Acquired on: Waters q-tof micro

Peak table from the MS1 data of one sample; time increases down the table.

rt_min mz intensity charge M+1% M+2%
7.24 1157.008 6.6e3 1 33 -
7.24 589.495 3.5e3 - - -
7.24 584.541 2.7e3 - - -
7.24 161.133 2.4e3 - - -
7.24 285.258 1.9e3 - - -
7.24 159.118 1.6e3 - - -
7.24 147.117 1.6e3 - - -
7.25 1004.805 1.0e4 1 73 -
7.25 968.775 2.1e3 - - -
7.25 1152.056 2.0e3 - - -
7.26 680.692 4.2e3 1 52 -
7.26 702.671 2.0e3 1 59 -
7.26 783.645 1.4e3 1 60 -
7.26 599.507 1.4e3 - - -
7.26 1082.854 1.3e3 - - -
7.27 950.753 6.0e3 1 50 -
7.27 923.778 1.4e3 - - -
7.28 944.778 2.2e3 - - -
7.28 983.819 1.6e3 - - -
7.28 1044.756 1.4e3 1 39 -
7.28 920.761 1.4e3 - - -
7.28 976.768 5.6e3 1 51 -
7.28 868.739 4.1e3 1 74 47
7.28 873.694 3.7e3 1 42 -
7.28 843.726 3.6e3 - - -
7.29 864.669 2.9e3 - - -
7.29 890.747 2.6e3 1 81 -
7.29 848.685 2.0e3 - - -
7.29 857.704 1.8e3 - - -
7.29 708.515 1.6e3 - - -
7.29 892.769 1.5e3 - - -
7.29 873.645 1.4e3 - - -
7.29 1002.779 2.2e3 - - -
7.29 1028.805 1.9e3 - - -
7.29 884.754 1.6e3 - - -
7.29 724.693 1.4e3 - - -
7.29 949.722 1.4e3 - - -
7.29 842.724 5.5e3 - - -
7.29 898.621 1.6e3 - - -
7.29 983.562 1.5e3 - - -
7.30 847.681 3.2e3 - - -
7.30 873.685 3.1e3 - - -
7.30 970.782 2.4e3 1 82 -
7.30 1002.790 2.0e3 - - -
7.30 750.698 1.6e3 1 75 -
7.30 822.675 1.5e3 1 52 -
7.30 944.765 2.9e3 - - -
7.30 863.645 2.5e3 1 59 -
7.30 883.748 1.7e3 - - -
7.31 978.787 3.5e3 1 50 -
7.31 837.636 2.6e3 1 77 -
7.31 857.731 1.9e3 1 81 -
7.31 729.637 1.9e3 1 55 -
7.31 816.710 5.2e3 1 67 -
7.31 821.661 2.9e3 - - -
7.31 965.702 2.0e3 - - -
7.32 186.222 1.5e3 - - -
7.32 935.770 1.5e3 1 94 -
7.32 1058.852 7.9e3 1 73 27
7.32 874.692 1.4e3 - - -
7.33 924.740 3.5e3 - - -
7.33 951.759 2.7e3 - - -
7.33 915.692 2.6e3 - - -
7.33 899.710 2.4e3 - - -
7.33 890.681 1.9e3 - - -
7.33 1018.751 1.6e3 1 64 -
7.33 797.652 1.4e3 - - -
7.33 941.731 1.6e3 - - -
7.34 997.829 1.6e3 - - -
7.34 721.508 2.9e3 - - -
7.35 925.741 3.2e3 - - -
7.36 996.800 3.3e3 - - -
7.36 916.685 1.6e3 1 64 -
7.36 996.809 4.0e3 - - -
7.36 1017.734 2.3e3 1 85 -
7.36 1001.753 2.0e3 - - -
7.36 833.729 7.3e3 1 47 -
7.36 935.885 1.5e3 - - -
7.37 862.709 2.0e3 - - -
7.37 708.508 2.0e3 - - -
7.37 797.663 1.1e4 1 49 15
7.37 813.638 9.6e3 1 65 -
7.37 997.804 3.1e3 1 71 -
7.37 863.694 1.4e3 - - -
7.38 807.719 9.7e3 1 53 15
7.38 1011.816 1.9e3 1 72 54
7.38 998.818 1.9e3 - - -
7.38 962.809 1.7e3 - - -
7.38 824.674 1.4e3 - - -
7.38 822.755 1.3e3 - - -
7.38 849.679 1.3e3 - - -
7.38 970.791 7.4e3 1 76 -
7.38 991.716 4.6e3 1 73 48
7.38 795.723 4.5e3 - - -
7.38 975.741 3.9e3 1 77 -
7.39 821.738 2.4e3 - - -
7.39 1084.870 3.2e3 - - -
7.39 746.632 2.8e3 - - -
7.39 845.730 1.7e3 - - -
7.39 794.720 1.1e4 - - -
7.39 965.700 2.8e3 - - -
7.39 796.731 1.4e3 - - -
7.40 761.605 7.0e3 1 50 27
7.40 745.632 6.6e3 1 59 -
7.40 1068.351 4.0e3 1 82 93
7.40 944.772 6.7e3 1 62 -
7.40 820.734 5.3e3 - - -
7.40 949.730 2.8e3 1 70 -
7.41 781.704 2.6e3 - - -
7.41 966.704 2.2e3 - - -
7.41 955.774 1.3e3 - - -
7.41 839.653 4.8e3 1 57 -
7.41 859.749 4.0e3 1 64 -
7.41 948.787 1.8e3 - - -
7.41 818.723 1.1e4 1 66 -
7.41 823.678 4.5e3 1 63 16
7.41 995.841 2.2e3 - - -
7.42 969.820 1.0e4 - - -
7.42 860.750 2.0e3 - - -
7.42 790.557 1.9e3 - - -
7.42 964.791 1.4e3 1 94 -
7.43 885.764 3.3e3 - - -
7.43 896.759 2.4e3 - - -
7.43 875.693 2.1e3 - - -
7.43 964.763 1.8e3 - - -
7.43 1021.837 1.3e3 - - -
7.43 841.653 1.3e3 - - -
7.44 846.742 4.2e3 - - -
7.44 547.471 1.6e3 - - -
7.44 886.765 3.1e3 - - -
7.44 186.222 1.5e3 - - -
7.45 1056.834 6.9e3 1 58 -
7.45 1020.833 2.2e3 - - -
7.45 603.533 2.2e3 - - -
7.45 549.488 2.2e3 - - -
7.45 902.720 1.3e3 - - -
7.45 601.518 4.5e3 1 44 -
7.45 865.668 4.2e3 - - -
7.45 912.780 2.8e3 1 43 -
7.45 631.473 2.5e3 - - -
7.45 845.741 7.5e3 - - -
7.46 925.728 7.5e3 1 61 -
7.46 790.563 2.0e3 - - -
7.46 876.717 1.9e3 - - -
7.46 1003.777 1.3e3 - - -
7.46 961.800 5.4e3 1 81 -
7.46 867.680 1.4e3 - - -
7.46 935.783 5.5e3 1 80 -
7.46 949.799 3.0e3 - - -
7.46 824.678 2.0e3 - - -
7.46 994.809 1.8e3 - - -
7.46 1019.744 1.5e3 1 52 32
7.47 941.701 6.6e3 - - -
7.47 846.754 3.8e3 - - -
7.47 833.726 1.6e3 - - -
7.47 898.775 3.5e3 - - -
7.47 866.671 2.5e3 - - -
7.47 882.760 1.9e3 - - -
7.47 915.685 8.3e3 1 60 -
7.47 899.713 7.9e3 1 60 -
7.47 940.806 2.0e3 1 49 -
7.47 722.510 1.7e3 - - -
7.48 889.670 3.5e3 1 68 -
7.48 999.818 3.1e3 - - -
7.48 813.650 2.2e3 1 51 -
7.48 908.770 1.6e3 - - -
7.48 868.740 9.3e3 1 61 -
7.48 937.795 3.8e3 - - -
7.48 909.765 2.9e3 1 60 -
7.48 1001.820 1.3e3 - - -
7.48 891.683 5.4e3 1 51 20
7.48 909.774 3.5e3 - - -
7.48 916.776 3.5e3 1 51 -
7.48 873.691 2.7e3 - - -
7.48 970.803 2.1e3 - - -
7.49 914.795 4.5e3 1 58 69
7.49 577.517 1.6e3 - - -
7.49 993.731 4.0e3 1 71 32
7.49 970.789 2.1e3 - - -
7.50 1000.814 1.9e3 - - -
7.50 988.819 3.2e3 - - -
7.50 1013.827 3.0e3 1 74 -
7.50 938.796 1.9e3 - - -
7.50 972.802 9.4e3 1 86 48
7.50 967.716 6.7e3 1 67 33
7.50 942.703 4.3e3 - - -
7.50 977.756 3.7e3 - - -
7.50 1059.854 2.8e3 - - -
7.50 869.731 1.9e3 - - -
7.50 833.754 1.8e3 - - -
7.51 949.805 2.8e3 - - -
7.51 918.700 2.4e3 - - -
7.51 963.808 2.4e3 - - -
7.51 846.756 2.0e3 - - -
7.51 916.674 1.9e3 - - -
7.51 953.738 1.7e3 - - -
7.51 1006.817 1.5e3 - - -
7.51 987.812 4.0e3 - - -
7.51 943.760 1.7e3 - - -
7.51 989.816 1.5e3 - - -
